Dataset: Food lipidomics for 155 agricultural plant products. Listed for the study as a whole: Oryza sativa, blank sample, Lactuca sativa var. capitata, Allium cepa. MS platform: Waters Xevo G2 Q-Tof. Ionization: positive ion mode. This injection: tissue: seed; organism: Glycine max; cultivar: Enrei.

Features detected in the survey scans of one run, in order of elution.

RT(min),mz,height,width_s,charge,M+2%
2.09,197.1539,8.4e2,6,-,-
2.09,141.0915,8.1e2,12,-,-
2.09,283.1551,6.2e2,8,-,-
2.09,305.2529,5.5e2,5,-,-
2.09,295.1925,7.1e2,5,-,-
2.09,281.2442,9.9e2,2,-,-
2.09,246.1719,9.3e2,2,-,-
2.09,253.1407,9.1e2,5,-,-
2.09,119.0892,8.4e2,2,-,-
2.09,129.1040,8.0e2,11,-,-
2.09,213.1482,7.2e2,3,-,-
2.09,227.1988,7.1e2,5,-,-
2.09,299.2615,7.0e2,6,-,-
2.09,391.2870,6.9e2,3,-,-
2.09,121.1005,6.5e2,3,-,-
2.09,481.3024,6.1e2,3,-,-
2.10,675.4362,1.3e3,5,-,-
2.10,245.1362,8.2e2,1,-,-
2.10,111.0818,6.8e2,12,-,-
2.10,267.1556,1.3e3,3,-,-
2.10,195.1057,5.9e2,5,-,-
2.11,171.1018,1.1e3,2,-,-
2.11,239.1286,9.9e2,6,-,-
2.11,225.1159,9.1e2,2,-,-
2.11,181.0858,7.8e2,5,-,-
2.11,167.1091,1.2e3,12,-,-
2.11,181.1268,6.5e2,3,-,-
2.11,262.1657,5.7e2,2,-,-
2.12,269.1793,1.1e3,2,-,-
2.12,199.1692,7.5e2,3,-,-
2.12,405.2645,5.7e2,6,-,-
2.12,281.2501,1.1e3,5,-,-
2.12,304.1732,7.2e2,2,-,-
2.12,225.1461,6.0e2,7,-,-
2.12,239.1604,5.6e2,3,-,-
2.12,229.1425,1.2e3,3,-,-
2.12,251.1318,1.1e3,4,-,-
2.12,185.1194,8.2e2,9,-,-
2.12,195.1222,7.2e2,7,-,-
2.12,193.1401,6.4e2,3,-,-
2.12,346.2757,6.2e2,4,-,-
2.13,205.0880,1.7e3,14,-,-
2.13,336.3251,1.4e3,3,-,-
2.13,213.1136,1.2e3,13,-,-
2.13,251.1836,8.6e2,6,-,-
2.13,299.2566,6.3e2,4,-,-
2.13,325.2870,1.3e3,2,-,-
2.13,119.0937,6.8e2,4,-,-
2.14,225.1104,1.0e3,10,-,-
2.14,169.1225,8.1e2,10,-,-
2.14,241.1450,7.3e2,5,-,-
2.14,245.1424,6.0e2,4,-,-
2.15,187.0938,1.0e3,2,-,-
2.15,125.0979,7.7e2,3,-,-
2.15,213.1524,6.2e2,5,-,-
2.15,119.0856,5.6e2,3,-,-
2.15,151.1027,5.6e2,2,-,-
2.16,255.1606,1.3e3,8,-,-
2.16,256.2309,1.0e3,5,-,-
2.16,352.3221,6.7e2,4,-,-
2.16,311.1886,5.9e2,4,-,-
2.17,237.2243,8.3e2,4,-,-
2.17,311.1766,7.7e2,4,-,-
2.17,510.3522,5.9e2,2,-,-
2.18,288.1768,1.1e3,5,-,-
2.19,190.9589,1.4e3,11,-,-
2.19,352.3143,8.8e2,6,-,-
2.19,187.0988,6.7e2,8,-,-
2.20,495.3034,1.8e3,4,-,-
2.20,311.2981,1.8e3,7,-,-
2.20,171.1510,1.2e3,10,-,-
2.20,137.0974,1.1e3,3,-,-
2.20,179.0727,8.9e2,8,-,-
2.20,255.1959,6.5e2,12,-,-
2.20,302.2012,6.0e2,4,-,-
2.21,517.2894,1.7e3,5,-,-
2.21,113.0602,5.5e2,6,-,-
2.22,153.0922,8.5e2,28,-,-
2.22,274.1718,8.4e2,5,-,-
2.22,352.3266,7.1e2,4,-,-
2.22,151.0983,6.3e2,10,-,-
2.22,225.1503,6.3e2,6,-,-
2.22,267.1208,5.8e2,4,-,-
2.22,155.0728,5.6e2,10,-,-
2.23,183.1021,2.2e3,55,-,-
2.23,123.0844,8.3e2,5,-,-
2.24,185.0808,7.5e2,7,-,-
2.24,243.1272,7.3e2,5,-,-
2.24,237.1509,5.5e2,4,-,-
2.25,239.1300,1.0e3,7,-,-
2.25,255.1219,6.1e2,10,-,-
2.26,256.2675,8.1e2,4,-,-
2.26,129.1036,7.7e2,10,-,-
2.26,253.1811,7.0e2,4,-,-
2.26,223.1320,6.7e2,9,-,-
2.27,185.1213,9.5e2,2,-,-
2.27,146.9828,8.9e2,6,-,-
2.27,227.1976,7.8e2,6,-,-
2.27,832.5835,6.9e2,5,-,-
2.27,267.1438,5.7e2,4,-,-
